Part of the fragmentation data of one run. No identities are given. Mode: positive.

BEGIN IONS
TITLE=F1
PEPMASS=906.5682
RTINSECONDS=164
270.2785 783
525.1807 20
581.2407 119
637.3043 368
638.3057 33
654.3222 29
906.5723 999
END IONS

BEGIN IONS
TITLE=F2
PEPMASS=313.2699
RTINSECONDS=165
57.0784 61
71.0866 23
91.0559 622
95.0893 52
109.1040 42
149.0217 704
205.0870 315
239.0698 42
295.2275 23
296.1995 93
313.2687 999
END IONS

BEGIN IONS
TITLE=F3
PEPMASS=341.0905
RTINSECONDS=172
98.9761 657
177.0019 220
215.0313 726
229.0457 999
END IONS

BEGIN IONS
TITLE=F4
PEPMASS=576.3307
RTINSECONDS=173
119.0836 424
129.0567 33
133.0660 55
147.1202 82
263.1274 78
397.2008 224
425.2247 40
433.1541 40
516.3719 65
531.2715 999
559.2927 136
576.3328 680
END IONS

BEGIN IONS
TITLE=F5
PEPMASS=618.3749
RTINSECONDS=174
88.0820 12
88.1125 296
102.1291 10
184.0793 23
219.1685 14
245.2287 12
337.2326 19
338.2289 33
339.2502 9
340.2502 23
382.1783 25
397.1961 42
531.2753 80
618.3690 999
END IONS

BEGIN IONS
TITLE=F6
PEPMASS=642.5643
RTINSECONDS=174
125.1293 39
128.0814 20
129.0495 39
133.0701 10
189.1607 12
221.2166 51
245.2295 198
263.2335 107
281.2487 355
299.2564 358
313.2660 61
317.2636 169
361.2212 49
362.2358 49
499.3172 77
545.0786 60
582.3536 42
607.5319 21
624.4252 65
625.4837 22
642.5609 999
END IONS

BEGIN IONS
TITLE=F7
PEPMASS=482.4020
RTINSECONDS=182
89.0609 176
133.0852 226
149.0204 71
159.1155 97
177.1107 252
209.0276 111
223.0561 29
223.0730 86
225.0398 29
225.0567 29
227.0354 58
249.1495 91
257.0041 62
283.0393 32
283.1760 999
283.1985 32
299.0675 200
355.0611 145
419.3665 79
419.3932 250
446.2450 122
447.3831 81
465.3744 83
465.3896 125
482.4087 465
END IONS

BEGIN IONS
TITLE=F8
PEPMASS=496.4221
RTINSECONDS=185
88.1207 93
89.0587 62
104.1024 45
104.1115 34
124.9975 123
127.1104 49
133.0836 253
175.1497 29
177.1173 58
184.0738 999
283.1756 902
410.9939 134
433.4142 46
443.3518 139
443.3799 416
461.3670 141
461.4086 330
478.3178 72
479.3902 432
496.4213 824
END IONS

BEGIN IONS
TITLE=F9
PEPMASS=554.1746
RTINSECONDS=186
73.0475 43
184.0727 24
207.0325 110
223.0626 431
225.0431 83
266.9993 241
281.0532 381
285.0069 79
297.0748 46
297.0921 26
299.0557 152
341.0105 63
355.0672 882
355.0953 26
371.0971 999
383.0153 21
405.9281 21
445.1155 25
519.1387 67
537.1243 24
537.1426 41
554.1692 160
END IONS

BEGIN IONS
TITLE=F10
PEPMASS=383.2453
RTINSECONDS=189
277.1204 63
323.2249 999
341.2339 453
359.2516 44
383.2461 132
END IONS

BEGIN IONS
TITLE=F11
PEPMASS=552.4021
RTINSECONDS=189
86.0961 26
119.0868 130
149.0462 62
184.0751 777
415.2495 173
432.1518 35
459.0283 146
533.4412 118
534.4538 157
535.3171 39
535.3426 157
552.3958 999
END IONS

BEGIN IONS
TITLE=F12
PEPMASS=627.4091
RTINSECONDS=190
59.0663 62
173.1299 30
219.1714 999
253.2216 37
349.2003 86
433.3967 24
434.3595 48
567.4195 220
610.2090 85
610.2296 57
610.3063 57
610.3978 285
627.4030 376
END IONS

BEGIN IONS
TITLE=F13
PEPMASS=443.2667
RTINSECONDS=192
309.2085 605
323.2234 999
327.2180 220
341.2332 461
383.2429 303
401.2466 118
443.2649 517
END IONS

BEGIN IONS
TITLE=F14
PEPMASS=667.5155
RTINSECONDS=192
309.2079 181
323.2250 271
327.2200 87
341.2345 134
345.2325 11
353.2346 6
359.2348 14
383.2430 73
401.2537 14
415.2710 15
607.4018 23
607.4968 176
625.4960 8
625.5201 21
667.5141 999
END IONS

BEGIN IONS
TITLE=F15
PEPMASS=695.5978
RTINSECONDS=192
351.3058 999
355.2164 21
635.4479 136
695.5963 230
END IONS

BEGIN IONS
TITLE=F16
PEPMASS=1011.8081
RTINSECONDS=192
309.2097 43
635.4879 28
653.4954 33
667.5131 999
685.5235 52
727.5332 156
951.7830 30
1011.8043 967
END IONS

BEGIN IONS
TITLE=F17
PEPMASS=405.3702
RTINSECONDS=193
95.0932 48
305.1674 43
325.1232 45
341.2357 46
405.3715 999
END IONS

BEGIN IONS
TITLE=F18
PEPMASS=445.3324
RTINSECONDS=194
237.1610 58
309.2167 199
310.2246 100
311.2264 133
323.2247 135
323.2326 392
323.2408 135
324.2310 533
325.2224 999
328.2340 273
343.2370 140
351.3402 282
385.2440 296
428.1321 156
END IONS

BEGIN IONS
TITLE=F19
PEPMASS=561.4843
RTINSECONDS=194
177.1616 14
184.0682 56
561.4816 999
END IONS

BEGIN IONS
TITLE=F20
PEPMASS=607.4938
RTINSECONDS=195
165.0892 58
219.1755 191
323.2224 999
341.2353 522
403.3127 61
565.2590 72
607.4944 766
END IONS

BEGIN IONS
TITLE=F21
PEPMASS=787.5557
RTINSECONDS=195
309.2087 219
327.2208 86
383.2468 101
401.2521 52
443.2654 999
461.2818 35
635.4826 44
635.5024 35
653.5031 79
667.5196 231
727.5306 355
787.5530 712
END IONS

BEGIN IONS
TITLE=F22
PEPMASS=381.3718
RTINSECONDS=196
111.0823 135
139.1122 50
149.0205 365
218.9816 190
260.9562 138
283.2627 216
323.2207 999
END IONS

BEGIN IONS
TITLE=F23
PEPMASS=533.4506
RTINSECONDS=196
89.1128 27
119.0857 169
133.0653 49
328.2133 102
473.3063 46
495.2264 126
497.4258 94
533.4467 999
END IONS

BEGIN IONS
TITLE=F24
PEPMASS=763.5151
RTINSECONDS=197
309.2087 145
327.2199 64
345.2373 30
383.2354 100
383.2535 16
401.2484 95
419.2235 127
475.2852 26
479.2564 26
635.4935 201
653.5007 297
667.5169 88
690.4525 21
727.4996 22
727.5197 174
727.5492 49
763.5090 999
END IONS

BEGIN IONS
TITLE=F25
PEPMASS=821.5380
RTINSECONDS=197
219.1740 87
294.1055 111
368.1782 83
400.1468 66
456.2067 80
477.1919 20
506.1905 297
512.2695 40
562.2493 378
586.3460 97
618.3126 877
674.3766 319
730.4383 174
748.4410 63
804.5117 683
821.5353 999
END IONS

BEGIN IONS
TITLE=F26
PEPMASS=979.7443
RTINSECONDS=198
219.1744 30
597.3849 33
597.4026 91
633.4089 32
633.4462 54
635.3089 22
635.4532 999
695.4903 56
918.6362 39
962.5340 66
END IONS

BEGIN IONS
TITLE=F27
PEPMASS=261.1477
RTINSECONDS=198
71.9529 50
98.9759 999
99.9778 266
141.0087 141
141.0431 105
159.0275 224
159.0453 112
160.0023 168
160.0359 187
177.0105 295
201.0269 252
END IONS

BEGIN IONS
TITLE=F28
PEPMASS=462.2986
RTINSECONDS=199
107.0820 21
119.0881 29
131.0832 38
135.0816 27
193.1014 65
207.1066 105
208.1300 48
209.1208 162
222.1402 89
235.1538 41
237.1629 999
341.0286 49
429.0848 69
445.2651 34
445.2878 70
END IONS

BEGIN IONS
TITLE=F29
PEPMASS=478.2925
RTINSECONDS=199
88.1125 238
112.0804 119
119.0870 123
133.0620 33
140.0659 167
145.0987 68
195.1216 118
237.1573 726
442.3645 356
460.3816 999
END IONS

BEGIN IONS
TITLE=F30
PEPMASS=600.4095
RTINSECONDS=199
219.1710 999
220.1721 265
220.1809 481
221.1820 512
222.1899 69
222.2035 35
498.2279 207
600.4030 992
END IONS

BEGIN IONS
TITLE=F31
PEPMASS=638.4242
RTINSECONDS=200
59.0632 169
59.9656 8
197.0960 7
543.0474 45
582.2599 70
594.5793 35
603.0883 48
638.4283 999
END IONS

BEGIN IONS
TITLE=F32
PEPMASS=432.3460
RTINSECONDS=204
119.0828 54
135.0832 198
138.0529 30
138.0594 133
166.0490 999
415.2063 236
415.2670 231
432.3484 980
END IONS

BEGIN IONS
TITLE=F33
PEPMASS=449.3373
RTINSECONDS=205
59.0638 648
333.2861 76
403.3587 28
431.3994 116
449.3375 999
END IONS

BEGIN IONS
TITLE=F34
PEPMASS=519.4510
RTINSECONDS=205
59.0620 31
88.1115 86
88.1186 115
138.0523 108
166.0485 634
237.1520 94
238.1626 126
256.9565 245
339.1956 150
400.2736 163
413.2668 311
414.9982 62
432.3486 999
459.2398 87
501.3361 46
END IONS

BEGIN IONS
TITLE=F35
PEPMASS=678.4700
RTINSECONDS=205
165.0863 79
184.0707 203
250.0690 230
548.2590 40
618.4041 21
678.4620 999
END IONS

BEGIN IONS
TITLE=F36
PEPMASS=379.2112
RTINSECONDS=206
145.9046 113
149.0232 133
172.9445 349
214.9534 999
230.8996 47
232.9646 381
256.9656 485
256.9954 300
258.9474 201
258.9643 100
275.0076 155
275.9809 207
276.9665 104
319.1083 111
END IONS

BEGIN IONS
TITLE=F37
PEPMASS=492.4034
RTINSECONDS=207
102.1284 999
251.0528 317
307.1124 344
325.2183 118
363.1694 939
419.2339 398
419.2590 80
475.2908 416
475.3054 167
END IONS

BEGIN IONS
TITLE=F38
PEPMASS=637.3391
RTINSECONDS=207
165.0298 25
241.0624 5
297.1303 8
353.1876 132
525.1794 20
525.2037 15
525.2214 8
581.2718 186
581.3143 16
637.3369 999
END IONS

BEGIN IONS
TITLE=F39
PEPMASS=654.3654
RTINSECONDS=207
353.1872 75
525.2183 22
581.2742 143
637.3378 999
654.3629 142
END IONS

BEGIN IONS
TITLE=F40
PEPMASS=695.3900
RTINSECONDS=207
59.0613 65
337.2050 24
525.1665 29
579.5207 108
580.5370 31
593.3606 16
635.4550 225
637.3303 65
695.3823 999
END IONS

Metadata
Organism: Homo sapiens
Clinical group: control
Material: plasma
Study: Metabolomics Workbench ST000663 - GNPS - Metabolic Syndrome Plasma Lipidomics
